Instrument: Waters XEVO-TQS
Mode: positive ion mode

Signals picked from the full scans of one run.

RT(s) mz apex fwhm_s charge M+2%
487 665.888 1.3e7 133 - -
488 666.080 1.5e7 171 - -
489 622.106 1.6e7 204 - -
489 578.452 1.6e7 186 - -
490 534.349 1.5e7 162 - -
490 490.245 1.5e7 189 - -
490 622.042 1.5e7 175 - -
490 622.554 1.2e7 120 - -
491 709.862 1.4e7 159 - -
491 149.932 1.4e7 108 - -
491 446.141 1.2e7 120 - -
493 534.541 1.2e7 87 - -
494 534.221 1.7e7 211 - -
494 534.285 1.6e7 248 - -
494 666.272 1.4e7 167 - -
494 666.464 1.3e7 115 - -
494 754.218 1.3e7 147 - -
495 490.309 1.7e7 163 - -
495 666.016 1.4e7 155 - -
496 489.989 1.4e7 163 - -
496 710.438 1.3e7 137 - -
497 490.373 1.3e7 158 - -
498 621.786 1.3e7 148 - -
498 577.748 1.3e7 144 - -
500 577.940 1.6e7 221 - -
500 622.426 1.5e7 163 - -
501 534.093 1.7e7 218 - -
501 533.773 1.6e7 153 - -
503 578.004 1.6e7 232 - -
504 577.876 1.5e7 193 - -
504 710.182 1.4e7 184 - -
504 149.804 1.4e7 98 - -
504 534.477 1.3e7 157 - -
505 621.850 1.3e7 171 - -
505 754.026 1.3e7 133 - -
506 754.282 1.4e7 140 - -
508 489.861 1.5e7 150 - -
508 754.154 1.3e7 140 - -
509 150.317 1.4e7 99 - -
510 534.029 1.7e7 257 - -
510 666.336 1.4e7 151 - -
511 710.118 1.5e7 287 - -
511 534.413 1.5e7 176 - -
511 754.090 1.3e7 143 - -
513 578.260 1.7e7 240 - -
514 534.157 1.9e7 210 - -
514 533.965 1.7e7 222 - -
514 533.901 1.5e7 194 - -
514 665.952 1.4e7 157 - -
515 533.837 1.7e7 171 - -
515 622.362 1.6e7 169 - -
516 149.996 1.4e7 101 - -
518 150.125 1.4e7 107 - -
519 622.298 1.6e7 174 - -
519 150.253 1.4e7 101 - -
519 149.740 1.3e7 78 - -
520 150.060 1.6e7 104 - -
520 490.053 1.5e7 197 - -
521 621.978 1.5e7 198 - -
522 622.234 1.7e7 244 - -
522 709.990 1.5e7 192 - -
522 710.374 1.2e7 140 - -
523 578.068 1.9e7 243 - -
523 578.388 1.7e7 213 - -
523 753.962 1.3e7 131 - -
524 179.126 1.7e7 112 - -
524 178.934 1.6e7 105 - -
525 622.490 1.4e7 155 - -
526 578.324 1.6e7 256 - -
526 149.868 1.5e7 101 - -
526 754.346 1.2e7 123 - -
531 578.196 1.7e7 250 - -
533 489.797 1.2e7 145 - -
536 446.013 1.2e7 126 - -
537 178.806 1.5e7 106 - -
537 577.812 1.4e7 189 - -
538 578.132 1.7e7 240 - -
539 578.516 1.3e7 130 - -
540 666.144 1.5e7 170 - -
542 179.254 1.4e7 102 - -
542 710.054 1.4e7 182 - -
543 490.117 1.5e7 206 - -
547 179.190 1.4e7 104 - -
548 178.998 1.6e7 114 - -
551 611.481 1.6e7 14 - -
552 611.545 1.5e7 17 - -
552 612.313 1.4e7 13 - -
554 688.291 1.7e7 8 - -
555 178.742 1.5e7 106 - -
555 612.249 1.3e7 12 - -
556 684.066 1.3e8 20 - -
556 684.899 1.2e8 17 - -
556 685.923 8.4e7 20 - -
556 686.755 4.4e7 17 - -
556 686.627 4.3e7 17 - -
556 686.691 4.1e7 19 - -
556 687.011 4.1e7 18 - -
556 687.075 3.9e7 17 - -
556 687.267 3.2e7 18 - -
556 687.331 2.6e7 19 - -
556 687.523 2.0e7 15 - -
556 688.035 1.9e7 12 - -
556 611.417 1.5e7 15 - -
556 611.673 1.5e7 14 - -
557 683.874 1.3e8 21 - -
557 683.618 1.3e8 19 - -
557 684.322 1.2e8 20 - -
557 684.258 1.2e8 20 - -
557 684.835 1.1e8 19 - -
557 683.490 1.1e8 17 - -
557 684.514 1.1e8 18 - -
557 684.643 1.1e8 18 - -
557 685.987 9.2e7 17 - -
557 685.219 9.0e7 18 - -
557 685.347 8.9e7 16 - -
557 685.731 8.9e7 18 - -
557 686.051 8.8e7 17 - -
557 686.115 8.8e7 18 - -
557 685.859 8.6e7 19 - -
557 685.795 8.6e7 18 - -
557 685.283 8.4e7 19 - -
557 686.243 6.7e7 19 - -
557 683.362 4.8e7 16 - -
557 686.819 4.0e7 19 - -
557 687.139 3.7e7 15 - -
557 687.395 2.6e7 15 - -
557 687.843 2.1e7 13 - -
557 687.779 2.1e7 13 - -
557 688.099 2.0e7 14 - -
557 687.971 2.0e7 14 - -
557 687.587 1.9e7 15 - -
557 687.907 1.8e7 14 - -
557 688.163 1.7e7 13 - -
558 683.810 1.3e8 20 - -
558 683.746 1.3e8 20 - -
558 683.938 1.3e8 29 - -
558 684.002 1.3e8 28 - -
558 684.130 1.3e8 21 - -
558 683.682 1.3e8 20 - -
558 684.195 1.3e8 19 - -
558 683.554 1.2e8 20 - -
558 684.387 1.2e8 18 - -
558 684.450 1.1e8 18 - -
558 684.771 1.1e8 18 - -
558 684.963 1.1e8 18 - -
558 685.091 1.1e8 18 - -
558 685.027 1.0e8 19 - -
558 684.706 1.0e8 20 - -
558 684.579 1.0e8 19 - -
558 685.155 9.9e7 17 - -
558 685.603 8.7e7 18 - -
558 685.539 8.5e7 18 - -
558 685.667 8.3e7 19 - -
558 685.475 8.1e7 17 - -
558 683.426 8.1e7 17 - -
558 685.411 8.1e7 19 - -
558 686.179 8.0e7 16 - -
558 686.371 5.6e7 20 - -
558 686.435 5.3e7 18 - -
558 686.499 4.7e7 18 - -
558 686.563 4.3e7 19 - -
558 686.883 4.2e7 17 - -
558 686.947 4.1e7 19 - -
558 687.203 3.4e7 18 - -
558 687.459 2.2e7 22 - -
558 688.227 1.6e7 13 - -
558 387.888 1.4e7 28 - -
558 388.528 1.4e7 24 - -
559 757.867 1.3e8 28 - -
559 757.931 1.3e8 26 - -
559 757.995 1.3e8 25 - -
559 758.059 1.3e8 25 - -
559 757.803 1.3e8 25 - -
559 757.739 1.3e8 25 - -
559 758.123 1.3e8 23 - -
559 757.675 1.3e8 23 - -
559 686.307 6.0e7 19 - -
559 683.298 2.2e7 17 - -
559 687.651 2.1e7 15 - -
559 687.715 2.1e7 14 - -
560 758.187 1.3e8 23 - -
560 757.611 1.3e8 23 - -
560 758.251 1.3e8 22 - -
560 758.379 1.3e8 20 - -
560 758.443 1.3e8 20 - -
560 757.547 1.3e8 21 - -
560 758.635 1.3e8 20 - -
560 758.827 1.3e8 20 - -
560 487.813 1.8e7 21 - -
561 758.571 1.3e8 19 - -
561 758.507 1.3e8 20 - -
561 758.891 1.3e8 20 - -
561 758.955 1.3e8 20 - -
561 758.699 1.3e8 20 - -
561 758.763 1.3e8 20 - -
561 798.959 3.6e7 16 - -
561 762.155 3.4e7 16 - -
561 800.367 2.2e7 14 - -
561 801.007 2.2e7 15 - -
561 800.815 2.2e7 15 - -
561 801.135 2.0e7 12 - -
561 762.987 1.7e7 10 - -
561 178.870 1.7e7 110 - -
561 763.115 1.5e7 6 - -
562 759.979 1.3e8 18 - -
562 760.107 1.3e8 17 - -
562 759.723 1.3e8 18 - -
562 759.659 1.3e8 17 - -
562 759.531 1.3e8 17 - -
562 759.787 1.3e8 18 - -
562 759.467 1.3e8 17 - -
562 759.019 1.3e8 20 - -
562 759.147 1.3e8 18 - -
562 759.083 1.3e8 20 - -
562 759.211 1.3e8 18 - -
562 759.403 1.3e8 17 - -
562 760.171 1.3e8 16 - -
562 760.235 1.3e8 15 - -
562 760.363 1.1e8 16 - -
562 760.427 1.1e8 16 - -
562 760.939 8.5e7 14 - -
562 760.811 8.3e7 15 - -
562 760.875 8.1e7 16 - -
562 761.003 7.6e7 16 - -
562 761.387 5.2e7 15 - -
562 761.835 4.2e7 15 - -
562 761.707 4.1e7 15 - -
562 762.091 4.0e7 16 - -
562 798.639 3.5e7 15 - -
562 762.219 3.4e7 14 - -
562 798.511 3.1e7 23 - -
562 799.791 3.0e7 17 - -
562 799.919 2.7e7 16 - -
562 762.347 2.6e7 16 - -
562 798.447 2.6e7 20 - -
562 762.475 2.2e7 14 - -
562 800.303 2.2e7 15 - -
562 800.623 2.1e7 16 - -
562 800.879 2.1e7 13 - -
562 801.199 1.8e7 10 - -
562 763.051 1.8e7 7 - -
562 762.603 1.6e7 11 - -
563 760.043 1.3e8 17 - -
563 759.595 1.3e8 16 - -
563 759.851 1.3e8 18 - -
563 758.315 1.3e8 20 - -
563 757.483 1.3e8 18 - -
563 759.915 1.3e8 18 - -
563 759.339 1.3e8 16 - -
563 759.275 1.3e8 18 - -
563 757.419 1.2e8 16 - -
563 760.299 1.2e8 15 - -
563 760.491 9.3e7 16 - -
563 757.355 9.1e7 15 - -
563 760.555 8.5e7 16 - -
563 760.683 8.5e7 16 - -
563 760.619 8.3e7 15 - -
563 760.747 8.3e7 16 - -
563 761.067 7.7e7 15 - -
563 761.131 7.6e7 16 - -
563 761.259 6.3e7 15 - -
563 761.323 5.7e7 15 - -
563 761.451 4.8e7 15 - -
563 761.579 4.4e7 14 - -
563 761.515 4.4e7 16 - -
563 761.643 4.2e7 15 - -
563 761.963 3.9e7 15 - -
563 762.027 3.7e7 16 - -
563 762.283 2.9e7 17 - -
563 799.407 2.7e7 17 - -
563 762.411 2.1e7 15 - -
563 757.227 2.1e7 14 - -
563 762.731 1.9e7 10 - -
563 762.539 1.9e7 12 - -
563 762.667 1.7e7 11 - -
563 762.923 1.6e7 8 - -
563 762.859 1.6e7 8 - -
564 761.195 6.5e7 17 - -
564 757.291 4.3e7 16 - -
564 761.771 4.1e7 15 - -
564 798.703 4.1e7 15 - -
564 798.895 4.1e7 15 - -
564 761.899 4.0e7 16 - -
564 799.023 3.8e7 16 - -
564 798.831 3.7e7 15 - -
564 798.767 3.6e7 16 - -
564 799.087 3.5e7 17 - -
564 798.575 3.4e7 16 - -
564 799.151 3.2e7 16 - -
564 799.215 3.1e7 17 - -
564 799.279 3.0e7 17 - -
564 799.727 3.0e7 17 - -
564 799.663 2.9e7 15 - -
564 799.599 2.7e7 15 - -
564 799.855 2.7e7 17 - -
564 799.535 2.7e7 17 - -
564 800.047 2.6e7 17 - -
564 800.111 2.5e7 17 - -
564 800.431 2.5e7 16 - -
564 800.559 2.4e7 13 - -
564 800.239 2.4e7 14 - -
564 800.175 2.4e7 15 - -
564 800.943 2.4e7 15 - -
564 801.071 2.2e7 15 - -
564 800.495 2.1e7 15 - -
564 798.383 2.1e7 17 - -
564 762.795 1.6e7 7 - -
564 801.391 1.6e7 5 - -
565 799.471 3.1e7 14 - -
565 799.343 3.0e7 15 - -
565 799.983 2.8e7 18 - -
565 800.751 2.2e7 13 - -
565 800.687 2.2e7 16 - -
565 516.554 1.9e7 42 - -
565 516.618 1.9e7 21 - -
565 516.682 1.9e7 15 - -
565 801.263 1.9e7 11 - -
565 267.858 1.5e7 51 - -
569 832.050 1.3e8 17 - -
569 832.370 1.1e8 15 - -
569 832.242 1.1e8 15 - -
569 831.538 1.1e8 15 - -
569 833.074 9.7e7 17 - -
569 831.474 9.1e7 15 - -
569 833.330 8.7e7 17 - -
569 835.506 3.0e7 15 - -
569 831.282 2.6e7 15 - -
570 831.922 1.3e8 16 - -
570 831.794 1.3e8 15 - -
570 831.986 1.3e8 15 - -
570 831.730 1.3e8 16 - -
570 832.114 1.3e8 16 - -
570 831.858 1.3e8 17 - -
570 831.666 1.2e8 17 - -
570 832.178 1.2e8 16 - -
570 832.818 1.2e8 16 - -
570 831.602 1.1e8 16 - -
570 832.946 1.1e8 15 - -
570 832.306 1.1e8 16 - -
570 832.434 1.1e8 16 - -
570 832.562 1.1e8 17 - -
570 832.498 1.1e8 15 - -
570 832.690 1.1e8 16 - -
570 832.754 1.1e8 16 - -
570 832.882 1.1e8 16 - -
570 833.010 1.1e8 16 - -
570 832.626 1.0e8 17 - -
570 833.714 9.7e7 16 - -
570 833.138 9.6e7 16 - -
570 833.842 9.4e7 15 - -
570 833.458 9.3e7 15 - -
570 833.202 9.3e7 15 - -
570 833.906 9.2e7 15 - -
570 833.970 9.1e7 15 - -
570 833.394 9.1e7 15 - -
570 834.034 8.9e7 15 - -
570 833.778 8.9e7 16 - -
570 833.586 8.9e7 15 - -
570 833.266 8.8e7 15 - -
570 833.522 8.8e7 17 - -
570 833.650 8.8e7 17 - -
570 834.098 8.5e7 16 - -
570 834.162 8.1e7 15 - -
570 834.226 7.8e7 16 - -
570 831.410 7.4e7 16 - -
570 834.290 6.7e7 16 - -
570 834.354 6.4e7 16 - -
570 834.418 6.1e7 16 - -
570 834.482 5.8e7 16 - -
570 834.610 5.7e7 16 - -
570 834.546 5.3e7 16 - -
570 834.994 5.0e7 16 - -
570 834.674 5.0e7 15 - -
570 834.866 4.9e7 16 - -
570 834.738 4.9e7 17 - -
570 834.930 4.7e7 17 - -
570 835.058 4.7e7 16 - -
570 831.346 4.6e7 16 - -
570 835.122 4.5e7 17 - -
570 835.186 4.4e7 17 - -
570 835.250 4.0e7 16 - -
570 835.314 3.5e7 16 - -
570 835.378 3.4e7 16 - -
570 835.762 2.6e7 17 - -
570 835.954 2.5e7 15 - -
570 835.698 2.5e7 17 - -
570 836.082 2.3e7 15 - -
570 836.274 2.3e7 12 - -
570 836.210 2.2e7 12 - -
570 836.402 1.7e7 8 - -
570 836.466 1.4e7 6 - -
572 834.802 4.8e7 17 - -
572 835.442 3.1e7 17 - -
572 835.570 2.9e7 17 - -
572 835.890 2.9e7 16 - -
572 835.826 2.8e7 15 - -
572 835.634 2.6e7 15 - -
572 836.018 2.5e7 14 - -
572 836.146 2.3e7 16 - -
572 836.338 1.8e7 10 - -
